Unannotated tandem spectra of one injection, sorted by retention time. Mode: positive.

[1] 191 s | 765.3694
strong (>30%): 765.3716
weak (<5%): 337.1955 365.1915 422.2112 493.2463 622.2872 643.8289 745.3753 756.3572 756.8685 761.4005 762.3865 763.3101 763.3823

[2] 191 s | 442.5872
strong (>30%): 129.1054 186.1254 229.1542 242.1495
medium (5-30%): 86.1018 143.1199 175.1201 185.0582 197.1291 214.1534 215.1403 228.1352 230.0778 230.1541

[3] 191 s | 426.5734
strong (>30%): 173.1302 229.1552
medium (5-30%): 110.0756 129.1065 130.0880 136.0771 143.1195 147.1152 159.0938 169.1360 183.1503 201.1252 215.1393 343.2350

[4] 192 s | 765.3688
strong (>30%): 765.3718
medium (5-30%): 175.1179 365.1941 562.2866 762.3902 763.3608 763.4113
weak (<5%): 203.1031 301.1350 488.2851 493.2531 745.3809 761.3972 762.3406

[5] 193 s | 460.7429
strong (>30%): 86.1017 110.0761 129.1066 157.1355 173.1312 187.1076 188.0732 201.1216 215.1405 228.1349 243.1331 247.0762 263.1368 344.1179

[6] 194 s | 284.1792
strong (>30%): 110.0752 175.1198 178.1343 223.1550 251.1491
medium (5-30%): 84.0508 86.1013 111.0775 116.0739 157.1348 158.0945 172.0611 206.1280 233.1387

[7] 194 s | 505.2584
strong (>30%): 215.1389 243.1337
medium (5-30%): 86.1014 129.1056 143.1222 183.1510 197.1297 213.0872 231.0977 235.1079 244.1348 261.1454 372.1717 502.3228

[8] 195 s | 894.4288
strong (>30%): 651.3104 894.4319
medium (5-30%): 195.0868 244.1289 308.1683 423.1955 424.2045 538.2238 539.2397 623.3146 624.3154 652.3104
weak (<5%): 290.1609 373.1683

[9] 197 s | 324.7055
strong (>30%): 86.1024 120.0842 129.1055 130.0895 147.1159 204.1353 275.1690
medium (5-30%): 110.0728 186.1253 187.1075 191.1187 199.1810 205.1390 233.1632

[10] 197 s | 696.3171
strong (>30%): 320.1234
medium (5-30%): 120.0846 129.1053 175.0706 177.0878 187.1096 201.1252 239.1157 264.1213 362.1393 405.2089 433.2042 694.3822 696.3198

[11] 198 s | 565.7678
strong (>30%): 120.0845 171.1503 189.1246 214.1190 315.1289 529.2255
medium (5-30%): 185.1297 187.0711 199.1453 244.0934 258.1444 329.1802 428.2108 430.1552

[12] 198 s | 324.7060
strong (>30%): 120.0836 129.1057 130.0891 147.1151 204.1343
medium (5-30%): 84.0874 86.1023 186.1243 191.1193 199.1817 205.1372 219.1105 261.1611 275.1711

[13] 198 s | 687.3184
strong (>30%): 261.1443 557.2498 687.3167
medium (5-30%): 148.0628 185.1296 260.1227 332.1835 373.2040 521.7328 522.2344 557.7524 613.7960 614.2946 685.3550

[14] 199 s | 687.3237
strong (>30%): 148.0647 203.1027 229.1561 242.1154 260.1257 261.1451 345.2133 373.2072 458.2625 471.2536 472.2661 557.2510 684.4117 685.3823

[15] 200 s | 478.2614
strong (>30%): 120.0833 129.1057 136.0787 143.1201 155.0811 171.1148 175.1198 199.1449 270.1092 393.2101
medium (5-30%): 86.1000 110.0746 171.1502 227.1048

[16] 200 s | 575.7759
strong (>30%): 244.1289
medium (5-30%): 129.1051 155.0848 187.1076 199.1809 215.1403 227.1739 229.1198 229.1550 231.0992 243.1345 245.1327 328.1907 348.1789

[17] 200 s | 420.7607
strong (>30%): 86.1017 110.0757 120.0852 129.1041 136.0775 143.1202 147.1157 155.0830 187.1088 199.1821 218.1483 245.1278 272.1601 284.1251

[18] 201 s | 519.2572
strong (>30%): 110.0751 120.0844 129.1051 130.0906 147.1146 217.1344 235.1188 245.1272 257.1385
medium (5-30%): 242.1480 246.1815 382.1844 437.8814 519.2635

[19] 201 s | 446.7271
strong (>30%): 86.1009 120.0833 129.1053 136.0796 143.1211 175.1195 185.0924 197.0902 201.0886 201.1224 202.0842 214.1168 215.1379 245.1856

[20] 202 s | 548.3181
strong (>30%): 173.1287 199.1810 201.1238 217.0826 227.1746 243.1333 348.1757
medium (5-30%): 215.1378 231.0983 240.1001 244.1673 272.1587 288.1561 399.1909

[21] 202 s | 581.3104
strong (>30%): 215.1395 243.1332 326.1705 397.2068 563.2846
medium (5-30%): 173.0939 197.1297 216.1431 286.1753 308.1581 344.1797 379.1970 415.2177 564.2850

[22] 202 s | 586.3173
strong (>30%): 129.1049 185.1654 586.3163
medium (5-30%): 86.1006 102.0597 201.1211 213.0880 213.1573 215.1377 228.1328 229.1534 245.1141 344.1819 357.1687

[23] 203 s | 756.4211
strong (>30%): 272.1608 467.2630 468.2632 485.2741
medium (5-30%): 197.1306 215.1420 217.0831 227.1023 228.1342 229.1538 368.1936 386.2048 439.2635 457.2751

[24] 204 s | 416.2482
strong (>30%): 86.1015 116.0742 143.0839 143.1212 161.0941 171.0782 175.1188 189.0874 199.1798 203.1033 215.1399 288.2027 300.1161 401.2863

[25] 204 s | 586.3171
strong (>30%): 171.1501 187.1098 199.1442 200.1422 314.1704 385.2087
medium (5-30%): 86.1025 129.1048 185.1661 204.1342 215.1382 229.1513 399.2220 586.3157

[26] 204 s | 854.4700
strong (>30%): 538.2562 555.2875 651.3499 668.3737 669.3752
medium (5-30%): 187.1083 231.1005 243.1092 328.1572 427.2271 556.2878 640.3645 652.3508 854.4716

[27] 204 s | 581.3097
strong (>30%): 136.0802 215.1402 397.2083 563.2812
medium (5-30%): 110.0758 120.0835 129.1054 173.0932 197.1273 201.1244 229.1546 243.1372 326.1729 379.2001

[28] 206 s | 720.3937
strong (>30%): 396.2215 720.3962
medium (5-30%): 101.0743 169.0981 226.1185 297.1546 315.1288 368.2275 397.2247 409.1711 480.2111 483.2562 566.2886 718.3581

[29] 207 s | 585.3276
strong (>30%): 230.0771 300.1907
medium (5-30%): 129.1055 202.0824 229.1564 230.1499 231.0800 298.1389 315.1666 343.1600 357.1740 428.2823 456.2419 529.3334

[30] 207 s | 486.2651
strong (>30%): 129.1055 136.0774 226.1194 232.1395 345.2227 386.1760 458.3066
medium (5-30%): 86.1018 102.0573 171.1504 175.1191 215.1369 459.3084 486.2666

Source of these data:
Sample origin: Mus musculus
Mass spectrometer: maXis 4G
Preparation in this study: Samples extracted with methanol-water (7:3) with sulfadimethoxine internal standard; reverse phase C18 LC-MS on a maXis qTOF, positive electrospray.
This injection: material: ileum; extract: methanol-water (7:3); treatment: taurocholic acid gavage
Dataset: Bile acids gavage experiment
MassIVE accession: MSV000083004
